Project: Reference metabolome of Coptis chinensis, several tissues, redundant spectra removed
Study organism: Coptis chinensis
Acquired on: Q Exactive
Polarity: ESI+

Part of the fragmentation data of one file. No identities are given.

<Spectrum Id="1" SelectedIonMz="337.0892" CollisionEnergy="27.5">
<mz_array>70.0658 133.0347 145.0346 155.0189 157.0347 173.0297 174.9915 175.0451 187.0457 193.0021 217.0196 217.0560 295.0877 337.0900</mz_array>
<intensity_array>9 8 11 7 7 9 7 9 4 4 11 3 6 100</intensity_array>
</Spectrum>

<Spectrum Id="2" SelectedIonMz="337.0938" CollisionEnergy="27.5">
<mz_array>293.0991 294.0758 308.0911 319.0845 321.0947 322.0706 322.1028 337.0936</mz_array>
<intensity_array>5 19 9 4 7 100 7 63</intensity_array>
</Spectrum>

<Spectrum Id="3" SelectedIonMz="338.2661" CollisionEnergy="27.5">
<mz_array>54.9166 141.1597 144.1377 264.0792 294.1121 322.1064 323.1162 338.2664</mz_array>
<intensity_array>1 1 1 1 1 3 5 100</intensity_array>
</Spectrum>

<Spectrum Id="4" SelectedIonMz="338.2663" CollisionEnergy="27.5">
<mz_array>81.0708 137.0239 280.0604 294.0794 294.1111 306.1109 307.1192 308.0901 320.2581 321.2423 322.1065 323.0785 323.1143 338.2662</mz_array>
<intensity_array>4 2 5 2 9 2 2 6 1 2 20 4 23 100</intensity_array>
</Spectrum>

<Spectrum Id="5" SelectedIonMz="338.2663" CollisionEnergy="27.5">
<mz_array>81.0708 137.0239 280.0604 294.0794 294.1111 306.1109 307.1192 308.0901 320.2581 321.2423 322.1065 323.0785 323.1143 338.2662</mz_array>
<intensity_array>4 2 5 2 9 2 2 6 1 2 20 4 23 100</intensity_array>
</Spectrum>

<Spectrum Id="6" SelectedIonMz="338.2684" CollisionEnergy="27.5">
<mz_array>67.0551 69.0707 81.0706 85.1019 93.0703 95.0861 109.1016 113.0964 121.1015 275.2370 303.2315 320.2585 321.2424 323.1148</mz_array>
<intensity_array>45 42 54 30 22 48 20 20 20 29 24 24 100 23</intensity_array>
</Spectrum>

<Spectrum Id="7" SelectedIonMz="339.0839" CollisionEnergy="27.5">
<mz_array>177.0543 233.7755 264.8124 269.0197 287.1430 321.1098 324.1174 339.0804</mz_array>
<intensity_array>18 13 11 12 10 16 18 100</intensity_array>
</Spectrum>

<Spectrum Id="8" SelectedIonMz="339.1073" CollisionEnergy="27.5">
<mz_array>81.0343 119.0494 145.0285 147.0441 177.0547 278.0768 295.0785 296.0883 311.1109 321.0972 323.0745 324.0829 324.1191 339.1057</mz_array>
<intensity_array>2 5 14 46 22 2 7 2 22 3 20 10 1 100</intensity_array>
</Spectrum>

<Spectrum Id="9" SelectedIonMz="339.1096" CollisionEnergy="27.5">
<mz_array>174.0550 186.0550 187.0625 274.9751 278.0826 292.0609 306.0761 309.0630 321.0990 322.1071 323.1093 324.0860 324.1186 339.1096</mz_array>
<intensity_array>30 9 9 8 11 7 93 26 13 23 8 33 12 100</intensity_array>
</Spectrum>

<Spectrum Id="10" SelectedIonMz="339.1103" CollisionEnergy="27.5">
<mz_array>174.0553 186.0552 278.0815 295.1156 306.0760 308.0908 309.0628 309.0957 321.0994 322.1059 323.1103 324.0854 324.1186 339.1082</mz_array>
<intensity_array>35 11 12 42 99 13 33 20 15 23 54 37 66 100</intensity_array>
</Spectrum>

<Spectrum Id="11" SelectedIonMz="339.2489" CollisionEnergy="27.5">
<mz_array>104.1075</mz_array>
<intensity_array>100</intensity_array>
</Spectrum>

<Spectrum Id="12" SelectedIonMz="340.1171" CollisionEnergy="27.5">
<mz_array>156.0444 186.0551 187.0630 279.0875 290.0807 294.1031 295.1061 296.1083 307.0832 308.0891 310.0730 323.1011 324.1038 325.1088</mz_array>
<intensity_array>7 43 13 12 34 18 16 52 34 43 30 11 100 81</intensity_array>
</Spectrum>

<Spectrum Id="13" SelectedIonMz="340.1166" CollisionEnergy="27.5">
<mz_array>156.0443 186.0550 187.0629 279.0891 290.0808 294.1025 295.1050 296.1090 307.0831 308.0899 310.0685 324.1046 325.0990 340.1165</mz_array>
<intensity_array>3 23 9 4 18 3 4 12 15 22 18 23 21 100</intensity_array>
</Spectrum>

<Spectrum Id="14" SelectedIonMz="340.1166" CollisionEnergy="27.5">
<mz_array>156.0443 186.0550 187.0629 279.0891 290.0808 294.1025 295.1050 296.1090 307.0831 308.0899 310.0685 324.1046 325.0990 340.1165</mz_array>
<intensity_array>3 23 9 4 18 3 4 12 15 22 18 23 21 100</intensity_array>
</Spectrum>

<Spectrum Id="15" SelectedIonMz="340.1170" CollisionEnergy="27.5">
<mz_array>156.0444 186.0551 187.0626 251.0936 279.0884 290.0806 292.0613 307.0837 308.0913 310.0705 324.0895 324.1011 325.0930 340.1172</mz_array>
<intensity_array>4 21 9 1 5 18 1 14 23 18 2 2 19 100</intensity_array>
</Spectrum>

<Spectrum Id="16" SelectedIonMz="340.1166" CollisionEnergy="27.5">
<mz_array>156.0443 186.0550 187.0629 279.0891 290.0808 294.1025 295.1050 296.1090 307.0831 308.0899 310.0685 324.1046 325.0990 340.1165</mz_array>
<intensity_array>3 23 9 4 18 3 4 12 15 22 18 23 21 100</intensity_array>
</Spectrum>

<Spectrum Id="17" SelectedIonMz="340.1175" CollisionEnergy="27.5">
<mz_array>282.0761 296.0884 296.1171 304.1893 307.0826 308.0880 310.0706 322.1984 324.0811 324.1133 325.0925 325.1216 340.1147</mz_array>
<intensity_array>2 9 3 2 7 4 56 4 15 8 54 3 100</intensity_array>
</Spectrum>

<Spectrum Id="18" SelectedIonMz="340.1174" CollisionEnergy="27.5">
<mz_array>144.0439 147.0434 174.0548 280.0961 297.0978 307.0842 308.0910 309.0991 310.0611 312.1222 324.1150 325.0904 340.1156</mz_array>
<intensity_array>7 5 57 5 6 2 27 2 13 2 4 17 100</intensity_array>
</Spectrum>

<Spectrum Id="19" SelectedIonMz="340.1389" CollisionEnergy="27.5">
<mz_array>178.0863 340.1391</mz_array>
<intensity_array>100 25</intensity_array>
</Spectrum>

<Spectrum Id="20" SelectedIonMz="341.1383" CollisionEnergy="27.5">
<mz_array>137.0600 187.0760 217.0862 231.0804 239.0707 240.0790 263.1062 270.0884 271.0968 276.0777 291.1008 309.1105 323.1280 341.1409</mz_array>
<intensity_array>100 42 23 22 11 20 22 30 38 19 46 26 50 97</intensity_array>
</Spectrum>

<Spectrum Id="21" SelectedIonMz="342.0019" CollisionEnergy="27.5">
<mz_array>58.0661 191.0862 207.0807 209.0968 219.0803 222.0674 235.0745 237.0908 265.0857 279.1013 282.0885 284.1042 297.1120 299.1282</mz_array>
<intensity_array>100 4 3 5 7 4 4 19 68 3 24 4 59 7</intensity_array>
</Spectrum>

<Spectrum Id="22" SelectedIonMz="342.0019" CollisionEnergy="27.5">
<mz_array>58.0661 191.0862 207.0807 209.0968 219.0803 222.0674 235.0745 237.0908 265.0857 279.1013 282.0885 284.1042 297.1120 299.1282</mz_array>
<intensity_array>100 4 3 5 7 4 4 19 68 3 24 4 59 7</intensity_array>
</Spectrum>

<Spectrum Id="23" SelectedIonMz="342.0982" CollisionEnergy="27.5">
<mz_array>58.0661 219.0809 222.0682 237.0911 265.0857 282.0879 297.1120 299.1270</mz_array>
<intensity_array>100 7 5 18 66 22 57 6</intensity_array>
</Spectrum>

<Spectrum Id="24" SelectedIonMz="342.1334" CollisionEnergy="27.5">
<mz_array>58.0661 342.1333</mz_array>
<intensity_array>100 51</intensity_array>
</Spectrum>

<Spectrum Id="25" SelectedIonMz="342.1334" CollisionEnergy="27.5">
<mz_array>58.0661 342.1333</mz_array>
<intensity_array>100 51</intensity_array>
</Spectrum>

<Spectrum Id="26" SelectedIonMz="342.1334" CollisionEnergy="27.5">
<mz_array>58.0661 342.1333</mz_array>
<intensity_array>100 51</intensity_array>
</Spectrum>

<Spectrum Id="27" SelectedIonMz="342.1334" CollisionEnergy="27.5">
<mz_array>58.0661 342.1332</mz_array>
<intensity_array>100 49</intensity_array>
</Spectrum>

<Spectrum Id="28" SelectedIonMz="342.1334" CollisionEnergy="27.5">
<mz_array>58.0661 342.1332</mz_array>
<intensity_array>100 49</intensity_array>
</Spectrum>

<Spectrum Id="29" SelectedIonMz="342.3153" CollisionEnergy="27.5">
<mz_array>58.0660 342.3154</mz_array>
<intensity_array>1 100</intensity_array>
</Spectrum>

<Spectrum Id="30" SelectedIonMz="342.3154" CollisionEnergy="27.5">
<mz_array>342.1713 342.3154</mz_array>
<intensity_array>1 100</intensity_array>
</Spectrum>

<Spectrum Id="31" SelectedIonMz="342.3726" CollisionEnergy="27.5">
<mz_array>57.0708 58.0660 71.0864 174.1856 230.2480 265.0858 312.0844 317.7738 342.3729</mz_array>
<intensity_array>3 5 2 3 6 2 1 1 100</intensity_array>
</Spectrum>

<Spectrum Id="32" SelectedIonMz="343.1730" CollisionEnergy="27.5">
<mz_array>58.0661 70.0658 190.0837 192.1018 193.1055 206.1175 207.1208 266.0898 298.1157 313.1244 327.1379 328.1483 343.1730</mz_array>
<intensity_array>5 1 3 37 50 12 20 3 3 5 6 7 100</intensity_array>
</Spectrum>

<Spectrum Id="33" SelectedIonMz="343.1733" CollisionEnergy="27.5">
<mz_array>58.0661 59.0695 142.0324 223.0731 237.0890 238.0954 248.0799 265.0843 266.0891 283.0925 297.1114 298.1155 300.1317 343.1731</mz_array>
<intensity_array>48 8 2 2 4 10 2 8 37 12 5 40 5 100</intensity_array>
</Spectrum>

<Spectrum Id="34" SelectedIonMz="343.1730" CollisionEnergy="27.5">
<mz_array>58.0661 70.0658 190.0837 192.1018 193.1055 206.1175 207.1208 266.0898 298.1157 313.1244 327.1379 328.1483 343.1730</mz_array>
<intensity_array>5 1 3 37 50 12 20 3 3 5 6 7 100</intensity_array>
</Spectrum>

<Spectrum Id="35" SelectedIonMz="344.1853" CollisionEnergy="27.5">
<mz_array>58.0661 137.0597 143.0497 175.0757 188.0701 189.0759 190.0807 191.0843 208.0872 267.0918 284.0945 299.1213 326.1289 344.1821</mz_array>
<intensity_array>83 22 8 14 10 21 21 14 7 20 8 16 11 100</intensity_array>
</Spectrum>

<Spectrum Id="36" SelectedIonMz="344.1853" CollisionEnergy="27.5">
<mz_array>58.0661 137.0597 143.0497 175.0757 188.0701 189.0759 190.0807 191.0843 208.0872 267.0918 284.0945 299.1213 326.1289 344.1821</mz_array>
<intensity_array>83 22 8 14 10 21 21 14 7 20 8 16 11 100</intensity_array>
</Spectrum>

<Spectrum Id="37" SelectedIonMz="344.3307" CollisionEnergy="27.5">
<mz_array>60.0754 147.1035 189.8626 285.2696 318.2343 344.3307</mz_array>
<intensity_array>1 2 1 2 1 100</intensity_array>
</Spectrum>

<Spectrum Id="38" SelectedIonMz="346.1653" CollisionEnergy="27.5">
<mz_array>86.0605 87.0447 99.0446 112.0758 114.0553 137.0598 142.0499 143.0491 160.0608 175.0755 192.1020 239.1060 286.1203 299.1270</mz_array>
<intensity_array>8 19 9 11 97 100 48 28 34 35 22 6 9 11</intensity_array>
</Spectrum>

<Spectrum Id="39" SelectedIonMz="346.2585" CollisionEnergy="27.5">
<mz_array>60.0453 99.0809 109.1015 142.1227 160.1329 173.1177 331.0834 346.2586</mz_array>
<intensity_array>100 3 3 3 4 7 4 41</intensity_array>
</Spectrum>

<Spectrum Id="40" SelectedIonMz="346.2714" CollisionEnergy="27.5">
<mz_array>51.9701 57.0775 74.8837 77.0922 88.0761 143.1042 284.2957 346.2715</mz_array>
<intensity_array>1 1 1 1 1 1 2 100</intensity_array>
</Spectrum>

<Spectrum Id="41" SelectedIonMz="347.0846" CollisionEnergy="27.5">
<mz_array>106.9366 129.0513 173.0410 185.0313 191.0511 197.0294 241.0672 269.0588 275.0612 329.0761 330.0565 333.0613 334.3982 347.0863</mz_array>
<intensity_array>1 2 5 1 2 2 5 1 2 14 4 1 1 100</intensity_array>
</Spectrum>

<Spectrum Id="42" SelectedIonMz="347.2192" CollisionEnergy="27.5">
<mz_array>67.0551 68.0729 81.0706 83.0856 93.0704 95.0861 107.0857 121.1009 135.0810 306.2127 347.2195</mz_array>
<intensity_array>2 1 3 1 1 2 2 1 1 2 100</intensity_array>
</Spectrum>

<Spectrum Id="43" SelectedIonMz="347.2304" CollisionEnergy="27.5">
<mz_array>54.0066 58.0659 158.8627 202.7643 253.8844 338.7524 347.2305</mz_array>
<intensity_array>1 1 1 1 1 1 100</intensity_array>
</Spectrum>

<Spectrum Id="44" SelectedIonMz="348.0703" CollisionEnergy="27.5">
<mz_array>97.0290 136.0620 348.0703</mz_array>
<intensity_array>8 100 15</intensity_array>
</Spectrum>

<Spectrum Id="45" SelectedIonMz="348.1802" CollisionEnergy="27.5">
<mz_array>58.0661 137.0600 271.0593 305.1380 348.1806</mz_array>
<intensity_array>54 2 9 5 100</intensity_array>
</Spectrum>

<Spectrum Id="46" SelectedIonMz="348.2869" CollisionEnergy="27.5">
<mz_array>136.0616 304.0995 332.0906 333.0987 348.2874</mz_array>
<intensity_array>1 1 1 1 100</intensity_array>
</Spectrum>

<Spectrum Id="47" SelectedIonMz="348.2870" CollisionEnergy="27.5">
<mz_array>81.0445 158.0576 206.1386 312.8553 348.2875</mz_array>
<intensity_array>1 1 1 1 100</intensity_array>
</Spectrum>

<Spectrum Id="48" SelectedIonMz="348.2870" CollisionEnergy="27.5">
<mz_array>86.0606 89.9688 119.0496 163.0758 191.9047 212.2369 215.8073 329.1991 348.2876</mz_array>
<intensity_array>4 1 3 2 1 3 1 1 100</intensity_array>
</Spectrum>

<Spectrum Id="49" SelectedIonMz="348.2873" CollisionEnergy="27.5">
<mz_array>69.0708 79.0552 81.0703 93.0707 135.0812 136.0621 306.2516 331.2700 348.2887</mz_array>
<intensity_array>1 1 2 1 1 1 1 1 100</intensity_array>
</Spectrum>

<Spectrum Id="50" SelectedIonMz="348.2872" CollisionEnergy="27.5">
<mz_array>57.0346 77.0246 88.1127 136.0623 149.0599 236.1652 292.2281 348.2876</mz_array>
<intensity_array>1 1 1 1 1 3 1 100</intensity_array>
</Spectrum>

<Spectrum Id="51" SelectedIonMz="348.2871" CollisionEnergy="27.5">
<mz_array>61.8945 73.0877 348.2874</mz_array>
<intensity_array>1 1 100</intensity_array>
</Spectrum>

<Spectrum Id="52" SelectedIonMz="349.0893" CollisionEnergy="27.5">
<mz_array>58.0660 72.0814 100.8553 187.0363 247.0419 255.7459 349.0890</mz_array>
<intensity_array>18 1 1 2 1 1 100</intensity_array>
</Spectrum>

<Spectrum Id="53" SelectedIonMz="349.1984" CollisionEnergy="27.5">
<mz_array>55.0552 67.0553 79.0550 81.0705 91.0547 95.0864 105.0705 119.0862 128.0291 131.0851 133.1015 219.1738 279.8151 349.1987</mz_array>
<intensity_array>1 1 2 2 2 2 2 2 1 1 2 1 1 100</intensity_array>
</Spectrum>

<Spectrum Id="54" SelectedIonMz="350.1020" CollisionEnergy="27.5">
<mz_array>121.0652 274.0494 276.0643 304.0585 306.0757 312.0767 319.0847 320.0539 326.0726 332.0554 333.0808 334.0719 341.0966 350.1026</mz_array>
<intensity_array>12 100 13 21 12 11 13 8 24 21 9 10 53 60</intensity_array>
</Spectrum>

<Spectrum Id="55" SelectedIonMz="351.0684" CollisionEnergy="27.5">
<mz_array>143.0183 157.0343 171.0322 187.0451 189.0060 201.0615 203.0401 245.0522 249.0277 251.0611 267.0384 291.0598 302.2101 351.0684</mz_array>
<intensity_array>3 3 2 3 3 4 4 2 4 2 4 2 2 100</intensity_array>
</Spectrum>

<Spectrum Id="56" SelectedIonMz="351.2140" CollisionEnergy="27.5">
<mz_array>65.9034 74.9586 99.9045 147.1170 322.1064 351.2141</mz_array>
<intensity_array>1 1 1 1 1 100</intensity_array>
</Spectrum>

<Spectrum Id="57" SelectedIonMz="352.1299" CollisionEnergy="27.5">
<mz_array>277.0851 291.0522 305.0798 308.0552 308.1280 321.1119 322.0719 322.1084 336.0509 336.1223 337.0571 337.1017 337.1328 352.1281</mz_array>
<intensity_array>12 22 17 70 25 42 30 11 18 31 37 27 14 100</intensity_array>
</Spectrum>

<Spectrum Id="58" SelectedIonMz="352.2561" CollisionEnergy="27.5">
<mz_array>57.0708 95.0497 249.1850 250.1882 308.1281 320.1281 322.0707 322.1071 336.1229 337.0937 337.1312</mz_array>
<intensity_array>5 3 31 100 13 4 10 6 20 12 14</intensity_array>
</Spectrum>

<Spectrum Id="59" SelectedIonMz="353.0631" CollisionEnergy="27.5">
<mz_array>63.0792 85.9810 208.9717 353.0589</mz_array>
<intensity_array>3 4 4 100</intensity_array>
</Spectrum>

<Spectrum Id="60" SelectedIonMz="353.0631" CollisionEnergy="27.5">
<mz_array>63.0792 85.9810 208.9717 353.0589</mz_array>
<intensity_array>3 4 4 100</intensity_array>
</Spectrum>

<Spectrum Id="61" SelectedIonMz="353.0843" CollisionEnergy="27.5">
<mz_array>98.9756 100.9917 131.0019 149.0126 170.9967 172.9756 190.9864 208.9971 214.9862 232.9967 251.0070 263.0079 293.0535 353.0841</mz_array>
<intensity_array>2 2 3 9 3 3 15 17 3 16 8 3 6 100</intensity_array>
</Spectrum>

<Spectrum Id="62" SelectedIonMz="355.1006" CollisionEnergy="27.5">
<mz_array>79.0550 135.0442 136.0473 163.0389 164.0423 205.0691 355.1004</mz_array>
<intensity_array>4 6 4 100 89 4 58</intensity_array>
</Spectrum>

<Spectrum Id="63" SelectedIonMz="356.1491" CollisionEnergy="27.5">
<mz_array>58.0661 125.0476 163.0387 164.0426 285.1119 356.1487</mz_array>
<intensity_array>100 4 5 5 6 69</intensity_array>
</Spectrum>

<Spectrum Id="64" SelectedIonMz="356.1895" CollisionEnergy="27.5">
<mz_array>56.9658 81.0707 128.9863 315.1631 331.1582 333.1737 351.1847 356.1895</mz_array>
<intensity_array>10 4 4 83 5 100 11 5</intensity_array>
</Spectrum>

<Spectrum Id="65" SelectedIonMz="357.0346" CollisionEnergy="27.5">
<mz_array>130.9866 136.9405 174.0284 189.0345 190.0142 198.0389 217.9950 329.3905 334.0603 357.0346</mz_array>
<intensity_array>1 2 1 2 1 4 1 1 2 100</intensity_array>
</Spectrum>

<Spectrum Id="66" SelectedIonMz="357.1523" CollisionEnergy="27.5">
<mz_array>58.0659 227.0703 228.0739 251.0691 252.0736 269.0768 280.0685 297.0711 311.0912 312.0946 357.1522</mz_array>
<intensity_array>3 3 5 4 9 8 8 14 15 100 41</intensity_array>
</Spectrum>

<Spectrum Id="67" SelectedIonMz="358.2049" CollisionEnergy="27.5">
<mz_array>56.9657 67.0549 81.0708 84.0451 86.0608 95.0861 102.0554 317.1783 335.1892 340.2850 353.1993 358.2051</mz_array>
<intensity_array>7 4 7 5 7 4 4 48 100 7 19 5</intensity_array>
</Spectrum>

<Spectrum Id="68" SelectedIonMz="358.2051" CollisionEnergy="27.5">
<mz_array>95.0859 317.1783 333.1732 335.1895 353.1997 358.2043</mz_array>
<intensity_array>3 37 4 100 23 4</intensity_array>
</Spectrum>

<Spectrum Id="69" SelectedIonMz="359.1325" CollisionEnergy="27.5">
<mz_array>119.0494 131.0492 137.0598 147.0442 175.0389 187.0758 190.0860 191.0921 192.0973 207.0651 278.0894 308.0869 341.1190 359.1295</mz_array>
<intensity_array>30 12 14 44 84 9 14 22 16 100 12 27 27 17</intensity_array>
</Spectrum>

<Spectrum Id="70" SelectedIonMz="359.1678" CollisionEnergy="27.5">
<mz_array>149.0596 151.0751 152.0788 190.0863 191.0911 192.0977 193.1052 208.0980 209.1005 250.0944 278.0894 326.1352 341.1577 359.1681</mz_array>
<intensity_array>4 7 5 16 26 17 3 6 6 3 13 3 4 100</intensity_array>
</Spectrum>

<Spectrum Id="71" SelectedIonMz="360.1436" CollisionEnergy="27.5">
<mz_array>58.0661 241.0498 245.0446 255.0650 287.0556 315.0864 360.1441</mz_array>
<intensity_array>97 16 11 5 4 19 100</intensity_array>
</Spectrum>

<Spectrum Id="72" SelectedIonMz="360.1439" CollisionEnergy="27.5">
<mz_array>58.0661 241.0492 245.0441 255.0649 287.0549 315.0856 360.1440</mz_array>
<intensity_array>100 11 12 4 5 11 92</intensity_array>
</Spectrum>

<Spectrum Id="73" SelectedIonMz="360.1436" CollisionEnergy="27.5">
<mz_array>58.0661 241.0498 245.0446 255.0650 287.0556 315.0864 360.1441</mz_array>
<intensity_array>97 16 11 5 4 19 100</intensity_array>
</Spectrum>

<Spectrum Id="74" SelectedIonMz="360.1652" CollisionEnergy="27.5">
<mz_array>58.0661 81.0341 99.0446 110.0604 152.0707 166.0865 180.1014 198.1124 208.0976 226.1077 244.1178 319.0701 337.0800 360.1682</mz_array>
<intensity_array>19 9 31 9 37 11 10 8 16 22 19 7 8 100</intensity_array>
</Spectrum>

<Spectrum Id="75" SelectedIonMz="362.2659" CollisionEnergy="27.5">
<mz_array>97.0216 240.2761 300.2892 320.2557 321.2596 321.2971 324.3133 362.2667</mz_array>
<intensity_array>1 1 2 2 25 1 1 100</intensity_array>
</Spectrum>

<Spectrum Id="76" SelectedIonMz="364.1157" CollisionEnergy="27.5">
<mz_array>276.1563 292.0614 293.0701 316.0583 318.0761 320.0568 320.0922 321.0664 332.0930 333.0637 334.0734 336.0860 349.0951 364.1175</mz_array>
<intensity_array>2 2 2 1 1 6 2 2 1 2 8 2 7 100</intensity_array>
</Spectrum>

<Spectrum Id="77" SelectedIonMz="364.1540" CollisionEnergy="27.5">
<mz_array>292.0603 303.1256 316.0968 320.0551 320.0919 321.0630 330.1124 331.1197 332.1265 334.1071 336.0864 348.1230 349.1305 364.1542</mz_array>
<intensity_array>33 5 8 42 12 25 19 19 4 46 68 4 19 100</intensity_array>
</Spectrum>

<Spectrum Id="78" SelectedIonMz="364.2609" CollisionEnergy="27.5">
<mz_array>57.0707 89.0603 116.0954 116.1028 209.8053 364.2601</mz_array>
<intensity_array>4 8 5 4 4 100</intensity_array>
</Spectrum>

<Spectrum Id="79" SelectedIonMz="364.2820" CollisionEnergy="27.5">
<mz_array>53.0817 69.0458 69.0707 97.1010 107.0862 269.7681 320.0562 364.2827</mz_array>
<intensity_array>1 2 1 1 1 1 1 100</intensity_array>
</Spectrum>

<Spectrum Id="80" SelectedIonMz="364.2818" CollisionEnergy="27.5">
<mz_array>263.0573 264.0650 290.0812 292.0599 293.0684 303.0523 318.0767 320.0557 321.0628 331.0483 346.0693 348.0502 349.0575 364.2805</mz_array>
<intensity_array>8 9 7 21 10 13 17 43 11 10 11 17 30 100</intensity_array>
</Spectrum>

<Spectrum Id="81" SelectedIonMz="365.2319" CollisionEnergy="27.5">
<mz_array>57.0345 67.0551 81.0707 91.0548 93.0705 95.0497 109.0652 113.0601 119.0858 135.0802 273.1840 291.1955 347.2220 365.2298</mz_array>
<intensity_array>28 50 41 28 45 87 36 90 32 29 32 50 39 100</intensity_array>
</Spectrum>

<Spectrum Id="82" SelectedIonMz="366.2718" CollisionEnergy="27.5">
<mz_array>57.0708 85.0654 109.0652 263.2004 264.2039 348.2607 366.2712</mz_array>
<intensity_array>10 5 6 30 100 7 27</intensity_array>
</Spectrum>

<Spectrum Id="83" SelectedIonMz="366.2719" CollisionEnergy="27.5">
<mz_array>57.0708 58.0742 85.0655 109.0652 263.2004 264.2038 348.2614 366.2715</mz_array>
<intensity_array>10 3 6 4 28 100 3 16</intensity_array>
</Spectrum>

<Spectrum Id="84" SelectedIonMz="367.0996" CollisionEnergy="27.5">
<mz_array>57.9841 116.0714 175.0446 175.2014 201.0626 275.0627 349.1245 367.1001</mz_array>
<intensity_array>1 4 12 2 2 3 2 100</intensity_array>
</Spectrum>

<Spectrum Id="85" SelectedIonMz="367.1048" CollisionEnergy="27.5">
<mz_array>181.0861 190.0632 205.0859 305.1175 306.0760 308.0917 321.1122 322.1073 323.1156 334.0712 335.1274 336.1352 349.0931 367.1040</mz_array>
<intensity_array>9 13 32 17 30 72 31 100 22 26 8 38 8 59</intensity_array>
</Spectrum>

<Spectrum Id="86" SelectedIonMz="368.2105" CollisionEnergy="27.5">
<mz_array>205.0856 206.0892 306.1203 309.1734 322.1165 327.1840 337.1389 345.1947 363.2043</mz_array>
<intensity_array>4 6 5 9 8 44 9 100 9</intensity_array>
</Spectrum>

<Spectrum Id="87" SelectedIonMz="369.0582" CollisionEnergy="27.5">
<mz_array>78.9029 232.7748 273.3096 369.0572</mz_array>
<intensity_array>26 27 28 100</intensity_array>
</Spectrum>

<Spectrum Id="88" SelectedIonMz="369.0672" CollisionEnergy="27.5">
<mz_array>189.0244 207.0348 221.0298 237.0606 239.0400 247.0451 253.0554 255.0712 265.0562 281.0507 309.0460 323.0608 351.0551 369.0659</mz_array>
<intensity_array>17 17 15 56 23 20 28 45 31 41 15 34 24 100</intensity_array>
</Spectrum>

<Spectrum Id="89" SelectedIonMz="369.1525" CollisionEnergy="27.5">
<mz_array>137.0598 175.0389 177.0183 177.0548 178.0216 207.0656 311.1117 325.1250 336.1176 338.1014 339.1057 353.1238 354.1292 369.1530</mz_array>
<intensity_array>3 5 34 4 26 4 4 7 4 9 100 7 59 89</intensity_array>
</Spectrum>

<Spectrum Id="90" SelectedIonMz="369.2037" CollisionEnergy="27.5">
<mz_array>67.0552 81.0705 95.0860 119.0494 121.1012 175.0390 207.0650 269.1049 277.2158 287.1167 351.2525 352.1162 354.0958 369.1995</mz_array>
<intensity_array>9 8 10 7 9 13 15 16 10 9 8 7 8 100</intensity_array>
</Spectrum>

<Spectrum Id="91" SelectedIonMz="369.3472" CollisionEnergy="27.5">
<mz_array>57.0708 81.0704 95.0861 106.0503 121.1013 138.1279 154.1225 171.1489 182.1543 184.1338 186.2215 324.2909 352.3203 369.3502</mz_array>
<intensity_array>54 36 28 29 32 65 84 24 31 62 54 45 40 100</intensity_array>
</Spectrum>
